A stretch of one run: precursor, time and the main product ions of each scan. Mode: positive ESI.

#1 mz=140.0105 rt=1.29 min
(97.008,1.00) (80.991,0.47) (99.003,0.31) (104.959,0.26) (124.966,0.22) (78.996,0.21)
(77.987,0.20) (121.003,0.19) (123.978,0.17) (118.017,0.16) (122.029,0.14) (125.000,0.13)
(96.077,0.12) (108.987,0.11) (124.009,0.10) (109.010,0.09) (79.023,0.08) (122.967,0.05)

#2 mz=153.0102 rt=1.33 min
(97.009,1.00) (101.013,0.54) (141.016,0.38) (78.994,0.35) (110.019,0.34) (79.021,0.30)
(104.996,0.29) (123.008,0.25) (139.008,0.13) (140.980,0.12) (88.991,0.10) (109.013,0.09)
(108.989,0.09) (120.023,0.09) (116.910,0.09) (90.980,0.09) (141.985,0.09) (115.020,0.07)

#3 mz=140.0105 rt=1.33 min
(97.004,1.00) (124.967,0.67) (99.003,0.47) (80.992,0.44) (122.969,0.33) (118.017,0.29)
(101.993,0.27) (125.972,0.25) (108.988,0.24) (104.955,0.22) (106.952,0.19) (79.001,0.19)
(122.953,0.18) (122.987,0.18) (125.930,0.16) (125.001,0.15) (117.016,0.11)

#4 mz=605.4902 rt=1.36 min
(170.957,1.00) (545.490,0.89) (152.948,0.39) (545.992,0.23) (155.934,0.19) (546.488,0.18)
(188.968,0.16) (565.965,0.15) (575.494,0.12) (137.922,0.12) (247.930,0.11) (171.958,0.09)
(544.490,0.09) (250.915,0.09) (489.488,0.08) (575.981,0.07) (545.945,0.07) (566.492,0.07)

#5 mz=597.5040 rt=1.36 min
(528.495,1.00) (519.493,0.35) (170.959,0.23) (395.486,0.18) (528.998,0.18) (565.982,0.14)
(537.496,0.13) (540.009,0.13) (498.496,0.12) (507.495,0.10) (188.966,0.10) (321.926,0.10)
(460.508,0.10) (472.477,0.09) (488.493,0.09) (545.484,0.09) (246.964,0.09) (172.996,0.09)

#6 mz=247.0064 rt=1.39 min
(159.007,1.00) (187.002,0.49) (143.012,0.47) (186.928,0.39) (171.904,0.36) (168.992,0.31)
(143.983,0.29) (168.918,0.28) (140.998,0.27) (189.917,0.17) (126.924,0.14) (124.999,0.12)
(153.897,0.10) (90.903,0.09) (108.914,0.08) (109.981,0.06) (204.945,0.06) (144.015,0.05)

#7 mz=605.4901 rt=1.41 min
(170.958,1.00) (545.489,0.83) (575.493,0.26) (545.993,0.25) (152.946,0.22) (188.967,0.18)
(155.936,0.15) (173.947,0.14) (565.957,0.13) (546.504,0.12) (137.925,0.12) (566.982,0.08)
(489.490,0.08) (172.952,0.07) (566.488,0.07) (144.989,0.07) (150.948,0.06) (247.936,0.06)

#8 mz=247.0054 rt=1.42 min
(159.006,1.00) (186.930,0.79) (187.002,0.67) (171.905,0.46) (143.012,0.41) (168.992,0.39)
(140.997,0.35) (168.915,0.28) (143.984,0.21) (125.000,0.21) (90.904,0.18) (153.894,0.16)
(108.914,0.13) (99.003,0.10) (189.917,0.10) (97.006,0.07) (185.007,0.06) (144.007,0.06)

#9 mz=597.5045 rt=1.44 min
(528.495,1.00) (537.502,0.43) (170.956,0.32) (519.501,0.27) (529.001,0.22) (507.501,0.20)
(152.948,0.16) (478.921,0.13) (395.482,0.13) (546.488,0.13) (529.493,0.12) (565.968,0.11)
(522.578,0.10) (519.736,0.09) (321.929,0.09) (451.493,0.09) (136.976,0.09) (498.485,0.08)

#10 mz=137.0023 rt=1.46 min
(95.998,1.00) (95.009,0.90) (86.993,0.45) (116.005,0.43) (104.015,0.34) (86.003,0.30)
(77.986,0.14) (87.997,0.12) (102.955,0.10) (76.984,0.08) (99.004,0.06) (71.005,0.06)
(78.905,0.05) (98.984,0.05) (108.995,0.05) (118.002,0.05) (87.933,0.05) (101.999,0.04)

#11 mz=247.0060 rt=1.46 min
(159.007,1.00) (186.928,0.65) (187.001,0.59) (171.905,0.41) (143.012,0.37) (168.990,0.28)
(168.917,0.27) (143.984,0.24) (125.003,0.23) (153.895,0.15) (140.993,0.15) (90.908,0.08)
(127.989,0.06) (189.909,0.06) (189.935,0.05) (138.953,0.05) (158.979,0.04) (90.989,0.04)

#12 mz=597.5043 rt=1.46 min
(528.496,1.00) (528.999,0.53) (545.958,0.23) (507.506,0.21) (537.513,0.20) (247.939,0.19)
(451.494,0.18) (152.948,0.17) (519.494,0.16) (136.974,0.16) (519.998,0.14) (95.013,0.14)
(155.936,0.14) (170.956,0.14) (565.977,0.10) (473.482,0.09) (137.921,0.09) (545.494,0.09)

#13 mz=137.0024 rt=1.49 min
(95.010,1.00) (95.999,0.99) (86.993,0.75) (104.014,0.67) (86.002,0.48) (87.996,0.33)
(77.987,0.29) (74.975,0.15) (116.000,0.13) (87.928,0.11) (88.967,0.10) (78.053,0.08)
(77.099,0.08) (125.012,0.08) (118.993,0.06) (72.935,0.06) (103.968,0.06) (109.986,0.06)

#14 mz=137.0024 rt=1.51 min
(95.009,1.00) (86.993,0.94) (104.014,0.73) (95.999,0.66) (116.006,0.48) (77.988,0.40)
(86.002,0.37) (97.004,0.22) (76.997,0.13) (117.001,0.10) (99.008,0.09) (107.002,0.08)
(102.948,0.08) (109.006,0.07) (108.008,0.07) (125.014,0.07) (91.978,0.06) (118.942,0.06)

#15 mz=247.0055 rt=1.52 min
(159.007,1.00) (187.001,0.77) (143.012,0.71) (186.926,0.68) (171.905,0.58) (143.984,0.50)
(168.919,0.47) (168.990,0.36) (125.003,0.28) (140.995,0.28) (153.892,0.27) (189.917,0.24)
(108.914,0.15) (97.008,0.12) (123.002,0.10) (126.922,0.10) (90.902,0.08) (109.976,0.08)

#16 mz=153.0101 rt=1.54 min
(97.007,1.00) (78.994,0.59) (110.019,0.52) (123.008,0.50) (141.017,0.49) (140.980,0.43)
(90.986,0.21) (90.949,0.20) (101.014,0.19) (122.969,0.18) (104.994,0.17) (139.000,0.17)
(109.009,0.16) (106.976,0.14) (123.978,0.11) (108.991,0.10) (143.967,0.09) (141.988,0.08)

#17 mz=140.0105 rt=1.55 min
(97.008,1.00) (99.005,0.95) (80.991,0.35) (110.010,0.24) (78.995,0.23) (106.975,0.21)
(103.980,0.18) (109.014,0.18) (129.971,0.16) (88.993,0.14) (119.001,0.14) (117.014,0.13)
(110.983,0.13) (105.958,0.12) (125.002,0.12) (108.987,0.12) (101.995,0.11) (91.983,0.10)

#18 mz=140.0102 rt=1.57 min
(97.008,1.00) (99.000,0.83) (78.996,0.54) (110.007,0.33) (87.991,0.29) (80.989,0.28)
(122.952,0.27) (117.013,0.25) (95.007,0.23) (108.972,0.23) (109.019,0.19) (79.020,0.19)
(118.015,0.19) (115.015,0.18) (125.003,0.18) (96.971,0.17) (88.991,0.14) (140.006,0.13)

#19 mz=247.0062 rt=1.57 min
(187.002,1.00) (159.008,0.98) (143.011,0.80) (186.928,0.68) (168.991,0.52) (153.894,0.43)
(143.984,0.43) (168.919,0.42) (171.905,0.37) (125.002,0.25) (125.977,0.15) (141.001,0.11)
(99.003,0.11) (109.976,0.11) (90.902,0.10) (161.998,0.08) (142.975,0.08) (189.917,0.07)

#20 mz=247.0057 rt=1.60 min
(187.002,1.00) (159.009,0.94) (186.927,0.74) (168.991,0.57) (143.011,0.49) (125.001,0.45)
(168.919,0.34) (153.894,0.26) (143.982,0.25) (171.904,0.22) (140.998,0.21) (189.916,0.20)
(90.902,0.13) (158.872,0.07) (109.971,0.06) (156.941,0.06) (97.005,0.06) (215.027,0.06)

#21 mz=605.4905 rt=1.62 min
(545.491,1.00) (170.958,0.67) (152.946,0.30) (545.982,0.20) (575.490,0.18) (137.925,0.14)
(155.930,0.13) (453.955,0.11) (188.969,0.10) (566.486,0.10) (321.925,0.09) (565.960,0.09)
(536.505,0.08) (171.957,0.07) (566.957,0.07) (527.987,0.07) (546.483,0.07) (451.945,0.06)

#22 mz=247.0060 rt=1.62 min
(159.006,1.00) (186.928,0.79) (187.002,0.65) (171.905,0.51) (143.012,0.48) (143.983,0.35)
(168.990,0.33) (168.917,0.25) (153.894,0.25) (140.996,0.25) (90.904,0.19) (125.001,0.14)
(158.962,0.10) (126.923,0.09) (173.899,0.07) (108.912,0.06) (189.909,0.06) (191.925,0.06)

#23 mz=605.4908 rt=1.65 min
(170.958,1.00) (545.489,0.63) (152.947,0.42) (155.934,0.29) (188.968,0.19) (575.477,0.12)
(545.987,0.12) (168.965,0.11) (536.480,0.09) (172.953,0.09) (247.935,0.09) (546.500,0.09)
(150.953,0.08) (544.481,0.08) (565.982,0.08) (173.945,0.07) (536.981,0.07) (567.006,0.06)

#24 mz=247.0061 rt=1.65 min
(159.007,1.00) (187.001,0.71) (186.930,0.58) (143.014,0.51) (171.907,0.35) (168.990,0.34)
(168.916,0.30) (143.984,0.27) (140.996,0.27) (153.893,0.22) (125.001,0.22) (90.903,0.14)
(108.912,0.12) (189.916,0.10) (166.994,0.05) (166.973,0.05) (185.006,0.04) (126.924,0.04)

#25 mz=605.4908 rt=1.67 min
(170.959,1.00) (545.491,0.78) (152.948,0.58) (155.935,0.15) (173.947,0.15) (188.969,0.13)
(565.975,0.12) (545.984,0.12) (575.492,0.11) (247.931,0.10) (566.489,0.10) (171.958,0.10)
(137.922,0.09) (172.960,0.08) (575.990,0.06) (453.952,0.06) (339.932,0.05) (555.488,0.05)

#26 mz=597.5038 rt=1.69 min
(528.501,1.00) (537.503,0.20) (528.986,0.18) (519.495,0.18) (136.970,0.12) (170.959,0.08)
(433.933,0.07) (292.926,0.07) (530.000,0.07) (395.458,0.06) (528.711,0.06) (146.025,0.06)
(565.963,0.05) (433.177,0.05) (530.484,0.05) (452.003,0.04) (185.925,0.04) (454.402,0.04)

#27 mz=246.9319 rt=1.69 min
(159.008,1.00) (187.003,0.74) (186.928,0.67) (143.013,0.62) (171.906,0.51) (153.895,0.48)
(168.993,0.43) (125.002,0.35) (143.982,0.28) (140.996,0.24) (168.918,0.18) (189.917,0.15)
(90.903,0.12) (171.976,0.11) (125.972,0.05) (142.094,0.05) (108.915,0.05) (127.988,0.05)

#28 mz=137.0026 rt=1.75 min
(95.010,1.00) (95.999,0.85) (104.014,0.76) (86.993,0.66) (77.987,0.64) (86.004,0.35)
(76.998,0.24) (78.990,0.15) (116.005,0.13) (79.022,0.09) (100.991,0.09) (125.012,0.08)
(102.953,0.08) (107.017,0.07) (108.887,0.07) (78.012,0.07) (116.997,0.06) (78.049,0.06)

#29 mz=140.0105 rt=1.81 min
(97.007,1.00) (99.003,0.69) (117.014,0.37) (124.966,0.30) (78.995,0.22) (108.988,0.17)
(80.986,0.17) (110.011,0.16) (93.988,0.14) (95.995,0.11) (121.990,0.09) (106.955,0.09)
(91.958,0.08) (123.975,0.08) (134.965,0.07) (123.851,0.04)

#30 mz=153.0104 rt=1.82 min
(97.007,1.00) (141.018,0.31) (78.998,0.29) (118.016,0.22) (123.007,0.22) (101.014,0.17)
(109.010,0.17) (140.977,0.13) (104.993,0.13) (139.001,0.12) (88.992,0.11) (142.986,0.10)
(105.966,0.09) (132.010,0.08) (90.968,0.08) (108.990,0.08) (104.954,0.07) (90.946,0.06)

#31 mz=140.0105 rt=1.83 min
(99.003,1.00) (97.008,0.69) (78.997,0.61) (124.967,0.32) (80.991,0.29) (115.024,0.26)
(89.999,0.24) (131.995,0.23) (96.987,0.23) (102.994,0.22) (101.992,0.22) (120.026,0.21)
(101.975,0.20) (87.997,0.19) (104.969,0.16) (109.977,0.16) (95.996,0.14) (79.023,0.13)

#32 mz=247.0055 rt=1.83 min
(159.008,1.00) (186.928,0.61) (168.920,0.51) (187.003,0.50) (168.992,0.46) (171.905,0.45)
(153.895,0.41) (125.001,0.38) (143.012,0.36) (140.997,0.25) (189.917,0.19) (108.915,0.18)
(143.982,0.17) (204.937,0.12) (90.903,0.11) (171.978,0.09) (191.912,0.08) (126.924,0.08)

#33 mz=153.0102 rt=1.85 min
(97.008,1.00) (141.017,0.75) (101.015,0.48) (78.995,0.47) (104.995,0.43) (109.010,0.40)
(140.978,0.37) (123.010,0.32) (110.018,0.23) (90.979,0.21) (79.024,0.18) (122.971,0.16)
(108.990,0.15) (118.014,0.15) (141.988,0.14) (132.015,0.13) (127.002,0.11) (124.014,0.10)

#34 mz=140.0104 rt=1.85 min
(97.007,1.00) (88.992,0.31) (99.003,0.18) (124.962,0.15) (80.992,0.14) (122.983,0.12)
(137.948,0.12) (101.994,0.10) (79.016,0.10) (113.847,0.10) (96.007,0.09) (119.015,0.09)
(78.987,0.09) (102.034,0.09) (120.990,0.08) (107.961,0.07) (110.010,0.07) (97.865,0.06)

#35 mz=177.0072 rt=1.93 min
(95.009,1.00) (104.015,0.52) (96.005,0.41) (116.006,0.20) (117.005,0.18) (86.995,0.15)
(105.014,0.15) (97.001,0.15) (86.002,0.13) (125.010,0.12) (147.007,0.08) (118.001,0.08)
(108.995,0.08) (108.009,0.07) (87.996,0.06) (146.007,0.06) (126.011,0.05) (76.998,0.05)

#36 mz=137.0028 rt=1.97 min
(86.993,1.00) (95.009,0.99) (95.999,0.62) (104.015,0.45) (86.003,0.35) (77.987,0.27)
(76.997,0.17) (116.005,0.13) (125.011,0.10) (97.001,0.08) (116.999,0.07) (87.993,0.05)
(92.084,0.05) (87.927,0.04) (79.022,0.04) (99.006,0.04) (107.987,0.04) (89.998,0.03)

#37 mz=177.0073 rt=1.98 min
(95.008,1.00) (104.014,0.58) (86.002,0.49) (96.006,0.39) (117.004,0.38) (116.006,0.28)
(125.011,0.22) (86.995,0.17) (105.014,0.15) (118.001,0.14) (146.006,0.14) (147.005,0.12)
(97.005,0.10) (121.059,0.09) (87.998,0.09) (108.995,0.09) (91.055,0.08) (126.008,0.07)

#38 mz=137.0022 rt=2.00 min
(86.993,1.00) (95.997,0.96) (95.008,0.84) (86.003,0.31) (104.015,0.30) (116.005,0.24)
(77.986,0.22) (77.918,0.08) (78.991,0.08) (76.999,0.08) (118.003,0.07) (95.975,0.06)
(113.015,0.06) (102.951,0.05) (105.003,0.05) (122.970,0.05) (87.992,0.04) (118.942,0.04)

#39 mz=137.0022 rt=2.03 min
(95.008,1.00) (95.999,0.98) (86.993,0.80) (86.004,0.59) (77.988,0.42) (104.015,0.41)
(116.006,0.18) (118.948,0.13) (107.995,0.13) (125.013,0.11) (97.007,0.11) (87.993,0.09)
(103.990,0.08) (87.928,0.06) (76.998,0.06) (91.976,0.06) (99.005,0.06) (107.018,0.05)

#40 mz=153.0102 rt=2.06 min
(97.008,1.00) (141.018,0.45) (78.996,0.40) (123.008,0.37) (118.016,0.34) (109.010,0.29)
(140.979,0.25) (101.013,0.21) (122.968,0.19) (110.018,0.14) (88.990,0.13) (119.016,0.11)
(99.014,0.10) (105.002,0.09) (138.999,0.09) (120.977,0.08) (132.004,0.08) (108.990,0.08)

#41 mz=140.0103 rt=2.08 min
(97.008,1.00) (99.004,0.69) (124.964,0.18) (117.011,0.14) (76.961,0.13) (125.970,0.11)
(118.992,0.11) (122.985,0.10) (110.010,0.10) (124.926,0.10) (87.991,0.07) (78.999,0.07)
(126.987,0.07) (88.990,0.07) (111.973,0.06) (95.998,0.06) (109.024,0.05) (87.954,0.05)

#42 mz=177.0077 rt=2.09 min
(95.009,1.00) (104.014,0.45) (116.006,0.37) (96.006,0.36) (86.004,0.33) (86.998,0.19)
(97.004,0.15) (117.004,0.15) (105.014,0.13) (147.007,0.13) (146.008,0.10) (125.012,0.09)
(126.011,0.08) (76.997,0.08) (118.001,0.07) (87.996,0.06) (108.002,0.05) (77.994,0.04)

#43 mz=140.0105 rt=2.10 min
(97.007,1.00) (78.995,0.64) (99.003,0.36) (124.965,0.33) (126.983,0.29) (80.992,0.24)
(140.009,0.14) (78.959,0.13) (90.993,0.13) (110.012,0.12) (120.982,0.10) (98.012,0.10)
(109.019,0.10) (104.977,0.10) (110.987,0.10) (105.994,0.10) (122.970,0.09) (125.971,0.08)

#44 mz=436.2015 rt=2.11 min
(400.180,1.00) (418.192,0.56) (382.172,0.46) (93.069,0.28) (304.081,0.21) (280.187,0.21)
(246.154,0.19) (143.087,0.18) (192.098,0.16) (232.090,0.16) (220.029,0.15) (332.178,0.15)
(120.080,0.15) (112.025,0.15) (262.184,0.15) (190.086,0.14) (105.071,0.14) (383.183,0.14)

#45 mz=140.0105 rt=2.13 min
(99.004,1.00) (97.004,0.89) (124.962,0.76) (78.995,0.65) (125.970,0.30) (119.015,0.28)
(110.007,0.19) (80.992,0.19) (108.990,0.19) (88.993,0.15) (120.963,0.15) (96.970,0.11)
(116.994,0.08) (129.969,0.08) (118.981,0.07)

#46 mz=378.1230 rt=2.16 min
(183.104,1.00) (154.017,0.57) (301.134,0.32) (165.091,0.27) (119.085,0.25) (178.016,0.24)
(137.097,0.21) (112.045,0.21) (282.122,0.20) (117.998,0.19) (155.082,0.17) (300.134,0.16)
(136.009,0.15) (109.030,0.14) (139.088,0.14) (177.054,0.14) (183.080,0.14) (84.042,0.13)

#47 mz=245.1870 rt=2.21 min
(166.996,1.00) (146.118,0.96) (157.012,0.84) (72.080,0.83) (185.005,0.62) (86.096,0.55)
(123.006,0.44) (141.016,0.39) (141.990,0.24) (97.007,0.20) (139.000,0.20) (189.918,0.18)
(169.982,0.16) (217.176,0.12) (79.021,0.12) (143.986,0.12) (184.985,0.12) (143.011,0.11)

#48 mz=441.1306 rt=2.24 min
(265.098,1.00) (247.087,0.33) (266.102,0.17) (206.084,0.13) (441.131,0.10) (219.092,0.05)
(185.074,0.05) (248.090,0.03) (167.063,0.03)

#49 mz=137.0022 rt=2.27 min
(95.998,1.00) (86.993,0.66) (86.004,0.65) (95.009,0.49) (104.014,0.42) (94.996,0.17)
(116.005,0.16) (77.988,0.16) (107.988,0.15) (77.001,0.14) (87.116,0.14) (78.010,0.12)
(100.990,0.10) (94.923,0.08) (105.014,0.08) (104.116,0.08) (118.945,0.07) (88.934,0.06)

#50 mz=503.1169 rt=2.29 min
(263.053,1.00) (403.061,0.62) (301.029,0.56) (315.006,0.27) (195.065,0.16) (319.035,0.15)
(370.033,0.13) (446.077,0.11) (281.065,0.11) (285.167,0.11) (344.046,0.10) (385.029,0.09)
(385.050,0.09) (241.074,0.09) (362.060,0.09) (264.058,0.08) (333.047,0.08) (417.084,0.08)

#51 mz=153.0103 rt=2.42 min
(97.007,1.00) (78.996,0.53) (140.982,0.26) (108.990,0.25) (118.014,0.25) (104.995,0.21)
(123.010,0.19) (101.015,0.19) (141.016,0.19) (110.018,0.15) (88.990,0.12) (109.013,0.12)
(122.966,0.11) (100.005,0.10) (105.966,0.07) (90.980,0.07) (74.928,0.07) (132.016,0.06)

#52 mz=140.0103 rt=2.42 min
(99.003,1.00) (78.996,0.76) (97.007,0.67) (80.992,0.31) (125.001,0.26) (118.987,0.24)
(124.966,0.22) (101.985,0.16) (110.017,0.15) (106.991,0.14) (115.008,0.13) (111.098,0.13)
(123.976,0.11) (126.997,0.09) (137.953,0.08) (104.961,0.07) (119.015,0.06)

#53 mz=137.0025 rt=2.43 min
(95.009,1.00) (95.999,0.80) (86.993,0.59) (104.014,0.56) (77.988,0.32) (86.003,0.29)
(116.004,0.12) (87.930,0.07) (96.998,0.06) (79.019,0.06) (118.950,0.04) (88.972,0.03)
(91.921,0.03) (72.930,0.03) (76.998,0.03) (87.989,0.03) (95.971,0.02) (80.012,0.02)

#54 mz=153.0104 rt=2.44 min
(97.007,1.00) (101.015,0.39) (140.980,0.35) (104.996,0.27) (110.018,0.27) (78.996,0.27)
(141.015,0.23) (123.009,0.20) (118.015,0.19) (109.011,0.16) (79.021,0.16) (104.966,0.12)
(100.998,0.11) (124.981,0.11) (88.993,0.10) (141.991,0.10) (138.966,0.09) (122.970,0.09)

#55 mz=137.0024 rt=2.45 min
(86.993,1.00) (95.999,0.64) (95.009,0.50) (104.015,0.41) (86.003,0.27) (77.986,0.24)
(116.005,0.13) (97.005,0.09) (87.999,0.08) (78.990,0.06) (120.965,0.04) (125.013,0.04)
(102.003,0.03) (86.972,0.03) (76.997,0.03) (71.007,0.03) (116.995,0.02) (80.015,0.02)

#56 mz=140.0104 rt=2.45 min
(97.008,1.00) (99.002,0.85) (80.991,0.42) (110.011,0.20) (115.007,0.13) (123.982,0.12)
(107.926,0.11) (134.977,0.08) (88.996,0.08) (124.964,0.08) (104.958,0.08) (104.977,0.07)
(93.976,0.06) (125.003,0.06) (127.991,0.06) (127.971,0.06)

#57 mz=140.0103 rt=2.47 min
(99.005,1.00) (97.008,0.98) (78.994,0.66) (118.996,0.28) (88.990,0.25) (129.951,0.22)
(76.931,0.20) (96.000,0.19) (104.011,0.17) (78.976,0.16) (88.976,0.16) (113.017,0.16)
(115.011,0.16) (101.993,0.15) (110.012,0.15) (136.967,0.14) (91.922,0.13) (92.988,0.13)

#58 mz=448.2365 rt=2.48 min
(412.217,1.00) (430.224,0.49) (413.228,0.19) (448.240,0.16) (184.048,0.15) (107.084,0.15)
(394.204,0.15) (197.054,0.11) (234.185,0.10) (133.103,0.09) (291.197,0.09) (160.112,0.09)
(126.037,0.09) (194.121,0.09) (310.046,0.08) (431.225,0.08) (284.115,0.07) (258.078,0.07)

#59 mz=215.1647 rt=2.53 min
(95.010,1.00) (86.005,0.51) (116.006,0.51) (104.013,0.48) (146.007,0.43) (147.118,0.30)
(125.011,0.27) (145.100,0.15) (118.001,0.13) (107.000,0.13) (157.103,0.12) (79.053,0.10)
(116.999,0.10) (165.127,0.09) (123.120,0.08) (81.068,0.06) (93.072,0.06) (105.071,0.06)

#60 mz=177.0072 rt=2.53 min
(95.009,1.00) (104.014,0.53) (96.005,0.31) (117.005,0.28) (86.003,0.25) (125.012,0.18)
(86.994,0.17) (105.013,0.17) (116.006,0.13) (108.994,0.12) (126.011,0.11) (118.000,0.10)
(97.004,0.08) (146.007,0.08) (91.055,0.06) (77.988,0.06) (76.996,0.06) (77.976,0.04)

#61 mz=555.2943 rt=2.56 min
(289.142,1.00) (417.104,0.53) (477.108,0.23) (399.093,0.20) (418.110,0.18) (168.961,0.13)
(290.143,0.12) (400.096,0.10) (307.154,0.10) (321.083,0.09) (291.156,0.08) (279.138,0.07)
(478.111,0.06) (415.091,0.05) (86.098,0.05) (150.953,0.04) (341.129,0.04) (277.104,0.04)

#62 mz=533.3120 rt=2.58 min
(249.147,1.00) (379.126,0.72) (183.095,0.57) (154.989,0.47) (129.067,0.45) (289.149,0.41)
(221.156,0.41) (175.050,0.40) (257.073,0.39) (262.089,0.37) (195.084,0.34) (119.093,0.33)
(268.158,0.31) (372.142,0.30) (355.109,0.29) (269.164,0.29) (252.102,0.28) (178.044,0.28)

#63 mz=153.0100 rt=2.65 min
(97.008,1.00) (101.015,0.53) (141.015,0.53) (108.990,0.52) (140.991,0.29) (78.998,0.28)
(123.007,0.27) (110.019,0.23) (109.013,0.20) (138.997,0.19) (141.982,0.19) (124.992,0.18)
(102.002,0.16) (122.969,0.16) (79.021,0.16) (119.064,0.13) (72.935,0.11) (150.963,0.11)

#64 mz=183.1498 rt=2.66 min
(134.920,1.00) (152.931,0.54) (123.992,0.44) (90.947,0.27) (72.080,0.25) (132.924,0.19)
(116.909,0.19) (115.978,0.15) (122.994,0.13) (70.955,0.12) (100.943,0.11) (114.987,0.11)
(144.987,0.10) (154.930,0.10) (138.954,0.09) (72.936,0.09) (149.942,0.08) (135.927,0.08)

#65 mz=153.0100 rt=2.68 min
(97.006,1.00) (140.978,0.50) (104.994,0.46) (141.016,0.42) (101.014,0.42) (110.021,0.42)
(78.995,0.36) (79.021,0.28) (74.937,0.24) (108.991,0.21) (123.006,0.20) (118.018,0.19)
(109.010,0.18) (108.958,0.17) (142.997,0.15) (125.990,0.12) (132.014,0.11) (141.986,0.10)

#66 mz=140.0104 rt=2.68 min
(99.003,1.00) (97.008,0.71) (124.966,0.52) (78.996,0.50) (80.991,0.30) (79.019,0.28)
(121.988,0.26) (102.988,0.23) (125.978,0.20) (92.976,0.20) (140.011,0.18) (119.007,0.15)
(102.000,0.15) (95.009,0.14) (104.014,0.14) (117.015,0.12) (110.011,0.12)

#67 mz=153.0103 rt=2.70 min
(97.007,1.00) (78.996,0.77) (118.016,0.48) (101.013,0.36) (140.982,0.34) (132.013,0.26)
(79.022,0.25) (110.022,0.23) (141.989,0.22) (90.979,0.19) (141.018,0.18) (120.992,0.18)
(118.921,0.14) (137.926,0.12) (88.992,0.11) (104.988,0.11) (94.067,0.10) (74.926,0.10)

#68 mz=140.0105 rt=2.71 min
(99.005,1.00) (97.006,0.97) (78.996,0.50) (115.020,0.43) (124.962,0.42) (117.012,0.37)
(124.984,0.36) (107.962,0.35) (135.944,0.35) (122.987,0.34) (87.957,0.32) (107.010,0.30)
(98.990,0.30) (108.996,0.30) (101.993,0.29) (103.981,0.28) (126.981,0.27) (88.992,0.23)

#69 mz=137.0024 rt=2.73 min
(95.009,1.00) (95.999,0.74) (86.994,0.56) (104.014,0.29) (116.008,0.24) (77.988,0.21)
(86.003,0.13) (97.004,0.06) (97.070,0.05) (102.014,0.05) (118.927,0.04) (76.997,0.04)
(102.951,0.03) (124.970,0.03) (87.930,0.03) (92.046,0.03) (84.030,0.03) (107.988,0.03)

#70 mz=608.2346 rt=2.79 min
(175.039,1.00) (302.139,0.26) (217.050,0.13) (176.043,0.10) (112.077,0.09) (303.142,0.05)
(289.189,0.05) (151.039,0.05) (289.142,0.05) (304.160,0.03) (99.042,0.02)

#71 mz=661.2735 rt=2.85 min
(342.132,1.00) (221.082,0.33) (343.137,0.12) (350.161,0.11) (372.139,0.06) (341.183,0.05)
(190.063,0.04) (112.076,0.04) (344.127,0.03) (191.035,0.03) (206.059,0.03) (362.125,0.03)
(324.122,0.03) (321.119,0.03) (313.183,0.02) (340.099,0.02) (269.104,0.02) (302.148,0.02)

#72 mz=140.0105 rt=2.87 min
(97.007,1.00) (99.002,0.64) (124.964,0.46) (80.992,0.39) (78.996,0.27) (125.977,0.25)
(125.001,0.21) (110.008,0.16) (75.957,0.15) (101.004,0.14) (101.991,0.13) (72.971,0.12)
(71.976,0.12) (129.965,0.08)

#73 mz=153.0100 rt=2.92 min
(97.008,1.00) (140.980,0.47) (78.996,0.43) (74.928,0.33) (101.014,0.33) (141.018,0.32)
(79.016,0.31) (108.994,0.30) (118.015,0.24) (106.974,0.22) (143.032,0.20) (123.008,0.18)
(90.974,0.17) (101.113,0.15) (122.970,0.14) (100.942,0.14) (91.956,0.14) (105.969,0.14)

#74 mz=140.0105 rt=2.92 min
(99.003,1.00) (97.009,0.70) (79.022,0.35) (110.011,0.34) (80.996,0.33) (117.012,0.26)
(88.995,0.17) (125.002,0.16) (124.938,0.16) (98.004,0.15) (101.994,0.15) (80.030,0.14)
(119.017,0.12) (126.980,0.12) (127.986,0.12) (124.962,0.11) (92.991,0.11) (108.971,0.09)

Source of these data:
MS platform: Maxis II HD Bruker q-TOF
Sample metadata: run type: standard
Data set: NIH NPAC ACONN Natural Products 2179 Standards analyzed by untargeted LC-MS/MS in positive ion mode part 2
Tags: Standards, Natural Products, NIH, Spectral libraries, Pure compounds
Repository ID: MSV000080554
